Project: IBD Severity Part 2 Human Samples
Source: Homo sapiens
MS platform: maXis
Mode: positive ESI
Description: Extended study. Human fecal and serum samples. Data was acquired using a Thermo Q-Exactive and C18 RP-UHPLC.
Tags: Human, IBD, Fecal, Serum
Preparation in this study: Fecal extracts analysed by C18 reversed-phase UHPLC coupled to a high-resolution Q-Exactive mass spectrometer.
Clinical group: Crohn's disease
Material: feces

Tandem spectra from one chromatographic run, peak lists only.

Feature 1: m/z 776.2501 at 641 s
MZ | height
221.081 | 4.36
223.064 | 16.05
224.068 | 6.43
225.044 | 5.70
281.054 | 15.27
282.058 | 4.92
283.111 | 5.26
285.010 | 18.52
286.015 | 5.59
297.082 | 10.80
299.062 | 39.43
300.061 | 11.63
301.063 | 13.43
303.023 | 5.98
341.018 | 11.97
342.018 | 4.70
355.070 | 100.00
356.067 | 37.82
357.066 | 21.81
358.075 | 3.92
359.030 | 32.71
360.026 | 10.18
361.035 | 5.48
371.102 | 53.47
372.101 | 28.64
373.100 | 10.68
415.035 | 4.64
429.087 | 41.38
430.088 | 19.69
431.085 | 8.00
445.116 | 9.06
446.120 | 9.12
447.119 | 3.75
503.112 | 8.50
504.101 | 5.82
639.277 | 3.97

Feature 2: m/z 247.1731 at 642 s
MZ | height
66.034 | 8.16
83.061 | 8.93
107.061 | 11.60
124.087 | 100.00
125.092 | 8.93
145.969 | 3.28
148.087 | 17.14
149.071 | 3.03
194.868 | 3.44

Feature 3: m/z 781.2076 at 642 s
MZ | height
149.046 | 14.82
200.957 | 10.85
207.031 | 11.57
223.065 | 29.65
224.061 | 14.10
225.066 | 13.38
281.050 | 16.45
282.055 | 19.53
285.009 | 13.56
298.079 | 15.73
299.061 | 24.60
300.061 | 19.16
301.060 | 34.17
332.029 | 12.11
341.021 | 21.16
342.014 | 13.02
355.073 | 100.00
356.069 | 54.98
357.066 | 53.33
358.065 | 26.03
359.033 | 13.56
360.036 | 41.94
361.033 | 17.90
371.100 | 51.33
372.108 | 32.19
373.105 | 22.23
429.085 | 16.81
430.092 | 21.51
432.085 | 15.37
445.121 | 11.39
446.122 | 11.39
447.121 | 19.34
448.123 | 14.10
472.737 | 10.85
635.516 | 13.20
715.942 | 10.85

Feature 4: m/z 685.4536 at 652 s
MZ | height
139.036 | 46.34
242.847 | 100.00
397.037 | 41.92
496.254 | 48.55

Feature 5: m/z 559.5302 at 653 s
MZ | height
90.978 | 100.00
158.964 | 81.69
162.903 | 36.54
184.885 | 40.84
197.082 | 37.63
246.125 | 34.94
269.137 | 33.86
330.841 | 49.45
408.995 | 34.39
557.483 | 39.78

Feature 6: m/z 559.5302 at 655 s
MZ | height
80.950 | 49.05
90.977 | 100.00
107.969 | 43.30
158.964 | 77.70
184.889 | 65.58
197.079 | 52.23
226.951 | 57.95
253.886 | 38.22
557.263 | 57.31
557.498 | 36.29

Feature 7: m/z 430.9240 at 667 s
MZ | height
64.977 | 11.90
71.983 | 7.85
80.948 | 51.17
82.945 | 16.60
90.977 | 100.00
107.967 | 7.08
123.043 | 12.10
123.943 | 5.47
147.001 | 6.30
158.964 | 93.07
175.033 | 5.53
184.890 | 27.10
193.086 | 9.01
195.102 | 5.79
196.865 | 9.91
196.993 | 6.18
205.042 | 6.88
209.081 | 5.79
217.078 | 5.47
226.953 | 78.61
227.955 | 7.14
237.110 | 10.36
247.002 | 6.11
252.877 | 6.11
271.115 | 6.30
296.869 | 5.53
302.830 | 7.08
303.118 | 5.40
315.193 | 10.04
343.225 | 5.92
365.152 | 5.66
373.247 | 9.46
428.309 | 30.64
429.203 | 12.67
429.227 | 17.44
429.317 | 62.40

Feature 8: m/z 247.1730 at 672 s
MZ | height
60.939 | 2.16
66.036 | 2.75
83.061 | 7.92
107.060 | 12.96
124.087 | 100.00
125.093 | 7.10
148.087 | 11.52
149.088 | 3.31
165.115 | 4.75

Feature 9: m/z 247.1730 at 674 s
MZ | height
83.059 | 3.43
107.062 | 11.21
124.087 | 100.00
125.091 | 9.01
148.088 | 21.22
149.089 | 2.59
165.114 | 3.03
212.878 | 2.50

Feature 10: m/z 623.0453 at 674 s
MZ | height
64.977 | 6.58
80.948 | 10.96
90.977 | 5.14
158.964 | 12.19
216.924 | 10.41
226.949 | 5.20
237.108 | 11.78
351.961 | 8.63
352.799 | 4.86
353.959 | 5.14
370.963 | 4.93
393.976 | 18.09
413.990 | 7.40
415.965 | 4.93
456.990 | 5.14
475.992 | 9.18
477.987 | 23.22
495.997 | 4.79
540.006 | 100.00
541.007 | 12.88
558.016 | 31.91
559.016 | 5.41

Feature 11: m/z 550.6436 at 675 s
MZ | height
64.978 | 73.43
95.084 | 87.31
120.989 | 72.17
148.946 | 79.74
216.924 | 74.70
226.951 | 100.00
235.125 | 93.65
298.346 | 93.65
426.804 | 78.47
547.376 | 91.12
548.607 | 75.97

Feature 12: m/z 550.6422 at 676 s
MZ | height
80.951 | 76.01
90.977 | 86.97
132.986 | 80.03
158.965 | 62.99
209.084 | 83.00
226.955 | 100.00
245.117 | 59.98
251.087 | 65.02
253.137 | 59.01
285.814 | 59.98

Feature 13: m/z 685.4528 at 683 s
MZ | height
80.947 | 41.64
216.920 | 49.77
218.920 | 35.04
226.951 | 100.00
330.851 | 78.71
342.878 | 55.33
352.950 | 42.13
369.882 | 28.93

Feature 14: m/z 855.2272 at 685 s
MZ | height
117.957 | 32.99
123.042 | 36.54
216.922 | 89.86
223.062 | 45.14
226.960 | 79.17
247.029 | 30.45
255.170 | 32.99
277.974 | 28.92
297.086 | 50.77
355.072 | 100.00
356.071 | 74.11
371.099 | 54.30
372.105 | 38.05
373.083 | 36.03
430.096 | 39.08
446.123 | 48.21
516.819 | 30.96
572.275 | 33.50

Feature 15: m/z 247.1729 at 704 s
MZ | height
66.035 | 11.16
83.061 | 10.15
107.060 | 11.27
124.087 | 100.00
124.135 | 2.30
125.088 | 7.34
148.087 | 23.61
149.081 | 3.59
165.111 | 3.92

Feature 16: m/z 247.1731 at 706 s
MZ | height
66.035 | 4.37
83.060 | 9.39
107.061 | 11.81
124.087 | 100.00
125.089 | 13.62
148.088 | 18.86

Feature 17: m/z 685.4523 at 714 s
MZ | height
90.977 | 22.30
158.967 | 40.20
216.923 | 100.00
226.952 | 69.83
238.904 | 19.95
280.137 | 17.02
323.154 | 18.48
335.150 | 20.83

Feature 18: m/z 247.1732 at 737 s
MZ | height
66.036 | 3.16
83.061 | 11.55
107.061 | 7.53
124.088 | 100.00
125.090 | 9.23
148.088 | 13.78
149.089 | 6.48
165.115 | 6.50

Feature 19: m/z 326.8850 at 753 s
MZ | height
80.949 | 7.70
82.946 | 3.50
90.977 | 100.00
111.082 | 4.44
115.964 | 14.16
116.971 | 11.20
117.963 | 6.27
121.061 | 7.15
123.041 | 9.47
126.971 | 3.70
132.987 | 6.07
133.103 | 3.99
139.073 | 4.10
158.962 | 10.31
167.994 | 7.15
177.086 | 6.76
184.981 | 3.50
192.876 | 5.28
210.885 | 6.37
215.890 | 5.23
217.885 | 3.90
220.866 | 4.83
228.894 | 6.37
230.889 | 3.60
233.899 | 4.83
235.900 | 3.85
255.118 | 4.29
261.039 | 4.05
263.891 | 4.98
267.123 | 4.74
268.117 | 5.87
279.079 | 3.85
279.904 | 4.83
310.040 | 3.80
324.271 | 3.75
325.163 | 4.05

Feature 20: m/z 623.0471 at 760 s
MZ | height
82.947 | 7.56
90.977 | 9.81
158.964 | 19.73
184.891 | 7.92
190.965 | 7.09
200.957 | 8.51
216.924 | 30.25
226.950 | 41.85
280.892 | 9.22
319.194 | 7.56
329.964 | 6.86
352.895 | 15.01
353.979 | 11.70
354.941 | 15.13
393.973 | 8.27
395.967 | 7.56
413.989 | 7.68
415.975 | 14.18
455.995 | 10.52
457.981 | 8.04
475.989 | 19.14
477.987 | 22.82
478.983 | 6.97
540.009 | 100.00
541.010 | 10.29
558.013 | 28.25

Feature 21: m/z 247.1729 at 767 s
MZ | height
66.034 | 6.84
83.061 | 11.18
107.060 | 9.84
108.065 | 2.35
124.087 | 100.00
125.091 | 8.55
148.086 | 14.27
149.089 | 2.01
165.113 | 4.72

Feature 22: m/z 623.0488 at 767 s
MZ | height
82.947 | 5.54
90.977 | 10.91
125.993 | 5.36
128.950 | 6.39
158.966 | 6.39
211.092 | 7.05
216.923 | 31.40
218.928 | 7.80
226.952 | 31.78
280.899 | 5.54
289.944 | 5.83
304.985 | 6.96
309.169 | 7.52
331.957 | 8.27
333.947 | 6.02
352.892 | 10.62
354.897 | 9.12
393.975 | 10.53
413.977 | 9.50
415.975 | 16.07
455.988 | 8.65
475.992 | 17.48
477.991 | 29.71
478.998 | 9.87
533.533 | 5.64
540.004 | 100.00
541.007 | 10.81
558.010 | 26.87
559.032 | 7.80
621.438 | 7.89

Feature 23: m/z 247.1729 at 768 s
MZ | height
66.035 | 5.45
83.060 | 10.35
107.061 | 12.30
124.087 | 100.00
125.090 | 10.90
148.088 | 21.41
165.112 | 2.87

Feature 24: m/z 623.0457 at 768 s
MZ | height
64.976 | 5.94
117.962 | 6.67
132.987 | 8.32
148.981 | 6.49
156.992 | 5.21
158.963 | 26.60
175.032 | 5.39
216.922 | 32.62
218.921 | 12.43
223.100 | 5.94
226.953 | 28.78
264.928 | 5.21
268.996 | 6.86
331.949 | 9.41
349.959 | 6.76
351.951 | 5.30
393.975 | 7.22
413.980 | 7.59
415.971 | 19.19
416.963 | 8.59
455.980 | 8.95
476.001 | 12.06
477.992 | 21.93
479.005 | 7.22
540.007 | 100.00
558.017 | 20.47
559.024 | 5.39
602.027 | 5.94

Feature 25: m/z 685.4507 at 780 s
MZ | height
80.949 | 18.00
90.976 | 26.75
123.041 | 17.51
158.962 | 46.76
206.899 | 16.75
216.922 | 76.50
218.920 | 46.01
226.951 | 100.00
227.954 | 16.00
243.943 | 18.00
274.882 | 23.76
399.197 | 17.75
479.732 | 18.00
559.527 | 15.50
683.623 | 21.25

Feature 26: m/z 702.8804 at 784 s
MZ | height
80.948 | 5.73
90.976 | 10.74
158.966 | 30.30
198.957 | 6.10
200.954 | 7.19
216.922 | 15.83
226.952 | 100.00
294.943 | 8.28
298.859 | 5.55
362.928 | 32.50
430.910 | 5.73
437.185 | 5.46

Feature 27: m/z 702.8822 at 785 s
MZ | height
90.975 | 5.54
96.925 | 3.03
158.963 | 17.66
200.955 | 5.96
216.923 | 7.21
226.950 | 100.00
274.883 | 3.24
294.939 | 3.08
344.863 | 3.29
362.851 | 3.66
362.926 | 16.47
430.917 | 5.02
440.985 | 3.14

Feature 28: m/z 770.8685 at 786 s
MZ | height
90.979 | 8.53
158.963 | 12.26
200.948 | 6.40
216.923 | 11.86
223.093 | 4.93
226.951 | 100.00
267.110 | 4.33
294.940 | 6.40
320.860 | 3.86
336.925 | 4.26
362.930 | 9.66
400.835 | 4.20
420.879 | 3.93
430.913 | 13.20
431.926 | 4.60
708.821 | 3.93

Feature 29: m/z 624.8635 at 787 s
MZ | height
90.976 | 2.45
158.966 | 6.85
200.953 | 3.59
216.922 | 6.02
218.921 | 3.28
226.953 | 15.62
393.970 | 2.66
477.991 | 4.86
540.004 | 11.78
558.017 | 3.41
622.029 | 100.00
623.031 | 14.18

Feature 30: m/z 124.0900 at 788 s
MZ | height
62.929 | 7.62
65.040 | 10.80
77.039 | 23.19
78.044 | 6.65
79.054 | 46.61
80.049 | 9.28
89.039 | 6.30
90.037 | 4.36
91.053 | 7.27
92.049 | 4.99
95.050 | 13.37
105.046 | 4.02
106.066 | 100.00
107.071 | 36.35
108.074 | 5.54
110.064 | 4.09
120.081 | 55.27
121.088 | 63.57
122.097 | 38.65

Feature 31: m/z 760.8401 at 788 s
MZ | height
90.978 | 6.65
101.074 | 4.41
106.950 | 3.22
158.964 | 15.42
200.952 | 6.81
216.923 | 32.42
218.919 | 12.70
226.952 | 100.00
227.954 | 4.20
282.889 | 6.65
284.907 | 4.69
294.939 | 6.38
336.922 | 4.58
352.901 | 24.19
354.890 | 12.43
362.929 | 15.26
420.883 | 25.73
422.882 | 9.86
430.916 | 7.79
488.883 | 3.32
489.867 | 3.49
556.864 | 7.85
638.865 | 3.65

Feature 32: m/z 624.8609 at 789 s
MZ | height
158.965 | 6.87
200.950 | 2.40
216.924 | 9.53
218.918 | 2.50
226.952 | 15.56
477.988 | 3.71
540.007 | 7.46
558.012 | 2.82
622.028 | 100.00
623.029 | 16.11

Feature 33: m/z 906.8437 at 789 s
MZ | height
90.978 | 9.46
124.089 | 11.96
158.963 | 7.44
200.950 | 5.98
216.919 | 5.15
226.951 | 100.00
247.166 | 13.28
248.171 | 7.37
294.938 | 12.51
336.931 | 9.80
352.895 | 5.70
362.926 | 65.38
363.932 | 6.60
422.886 | 6.60
430.914 | 95.61
432.840 | 8.14
455.915 | 3.96
498.900 | 16.97
499.904 | 4.94
504.861 | 4.24
566.888 | 16.48
572.857 | 4.52
634.883 | 12.79
838.837 | 4.52

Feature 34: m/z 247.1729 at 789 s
MZ | height
66.034 | 4.01
83.061 | 7.53
107.060 | 13.75
124.087 | 100.00
125.090 | 7.73
148.087 | 21.00
165.113 | 3.70

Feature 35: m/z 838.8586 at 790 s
MZ | height
90.973 | 2.22
158.966 | 5.71
159.966 | 2.19
200.954 | 2.37
216.921 | 2.31
226.952 | 100.00
227.959 | 3.07
242.925 | 2.49
294.942 | 13.53
295.944 | 2.28
352.893 | 2.04
362.842 | 2.01
362.924 | 62.84
363.926 | 3.34
430.913 | 91.89
431.919 | 4.18
498.901 | 17.22
563.851 | 2.22
566.890 | 19.18
567.885 | 2.04
634.878 | 7.81

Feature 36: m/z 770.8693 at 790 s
MZ | height
90.977 | 4.86
158.964 | 12.20
200.956 | 3.19
226.951 | 100.00
227.955 | 5.16
228.953 | 2.08
294.940 | 8.52
336.920 | 2.99
359.885 | 2.10
362.925 | 51.03
363.928 | 3.26
430.914 | 24.74
472.908 | 2.64
498.898 | 4.32
566.897 | 3.14

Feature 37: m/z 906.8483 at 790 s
MZ | height
90.977 | 5.46
124.086 | 10.86
158.967 | 8.45
206.146 | 4.03
226.953 | 97.22
227.955 | 5.14
242.923 | 4.23
247.170 | 21.72
294.938 | 19.45
362.927 | 94.48
363.932 | 5.79
430.913 | 100.00
431.918 | 10.34
497.792 | 4.16
498.901 | 57.91
499.917 | 5.46
540.886 | 3.90
566.886 | 28.47
567.878 | 4.94
634.872 | 15.80
635.889 | 6.11
702.858 | 7.93
703.878 | 6.44
770.850 | 5.79

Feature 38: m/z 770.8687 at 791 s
MZ | height
90.977 | 4.63
158.964 | 7.19
200.953 | 4.73
226.952 | 100.00
228.962 | 3.31
294.935 | 6.25
336.923 | 2.35
362.926 | 47.51
430.914 | 30.18
431.911 | 2.20
498.905 | 5.34
566.888 | 5.82

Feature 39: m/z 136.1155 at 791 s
MZ | height
64.930 | 12.24
67.054 | 5.59
77.039 | 15.09
79.055 | 13.22
91.053 | 8.34
94.068 | 5.41
106.065 | 36.47
120.081 | 65.48
121.089 | 100.00
134.101 | 6.57
136.112 | 13.40

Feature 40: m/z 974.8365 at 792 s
MZ | height
90.976 | 8.70
158.963 | 21.91
200.951 | 5.05
226.953 | 72.27
294.942 | 4.90
336.921 | 4.90
352.900 | 4.74
362.927 | 66.85
363.928 | 4.51
378.904 | 5.98
430.914 | 100.00
431.917 | 16.71
432.929 | 7.31
434.841 | 5.52
472.895 | 6.14
498.899 | 46.63
540.899 | 4.58
556.856 | 4.43
566.888 | 48.80
567.892 | 6.45
631.841 | 6.52
634.881 | 16.09
702.851 | 12.59
770.856 | 13.99
774.301 | 7.62
838.825 | 8.00
906.818 | 5.28
909.099 | 4.58
